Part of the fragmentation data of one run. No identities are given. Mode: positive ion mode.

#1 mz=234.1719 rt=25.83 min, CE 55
{58.4219 <92>; 58.6883 <79>; 82.5534 <93>; 94.6650 <85>; 124.3920 <95>; 168.9476 <100>; 173.0170 <95>; 231.7948 <95>}

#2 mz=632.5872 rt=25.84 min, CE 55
{56.9029 <83>; 56.9551 <72>; 57.0889 <79>; 68.0217 <96>; 79.9567 <85>; 97.8534 <82>; 144.9694 <86>; 158.8186 <100>; 169.2188 <95>; 329.1603 <93>}

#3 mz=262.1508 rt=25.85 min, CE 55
{51.5293 <77>; 78.6658 <76>; 87.8775 <95>; 107.2564 <90>; 108.5642 <85>; 149.9847 <84>; 152.3758 <79>; 157.5096 <83>; 200.1526 <100>}

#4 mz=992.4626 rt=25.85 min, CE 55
{80.9167 <73>; 462.2608 <89>; 482.2780 <80>; 587.9825 <80>; 737.8211 <100>; 761.0992 <82>; 784.0337 <86>; 888.8387 <83>}

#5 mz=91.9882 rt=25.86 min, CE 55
{52.4907 <95>; 63.5253 <100>}

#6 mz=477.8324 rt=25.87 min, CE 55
{58.9446 <67>; 59.8968 <66>; 83.0801 <72>; 155.8722 <79>; 306.1212 <81>; 365.7883 <100>; 376.0105 <84>}

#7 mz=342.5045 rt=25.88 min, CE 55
{78.6367 <88>; 171.2732 <96>; 227.1552 <96>; 260.0557 <100>}

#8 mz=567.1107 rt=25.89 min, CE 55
{55.5902 <81>; 56.4666 <92>; 60.5663 <80>; 62.0015 <75>; 62.2687 <77>; 66.3672 <83>; 67.2351 <84>; 72.6309 <79>; 74.7853 <89>; 80.1649 <79>; 128.4052 <89>; 172.7436 <83>; 407.4182 <100>; 440.9120 <100>}

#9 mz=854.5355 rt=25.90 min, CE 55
{89.0456 <78>; 185.1741 <95>; 340.3965 <100>; 353.3755 <81>; 469.9115 <85>}

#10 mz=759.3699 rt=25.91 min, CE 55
{80.0825 <76>; 287.3100 <96>; 545.4847 <96>; 702.0622 <100>}

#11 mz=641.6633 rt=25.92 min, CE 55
{57.1139 <64>; 63.2514 <75>; 67.7950 <79>; 71.1149 <79>; 129.3963 <85>; 170.2403 <82>; 271.1620 <87>; 595.3563 <100>}

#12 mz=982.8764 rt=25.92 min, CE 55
{123.9888 <81>; 241.0210 <99>; 501.9575 <96>; 527.5649 <82>; 665.8079 <100>}

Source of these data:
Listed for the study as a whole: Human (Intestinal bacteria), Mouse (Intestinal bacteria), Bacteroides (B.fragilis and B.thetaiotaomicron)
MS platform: Thermo Q-Exactive HF
Sample: treatment: 13C-labelled inulin tracer; time: 24 h; method: Fmoc-derivatization-LC-HRMS; material: culture medium supernatant
Study: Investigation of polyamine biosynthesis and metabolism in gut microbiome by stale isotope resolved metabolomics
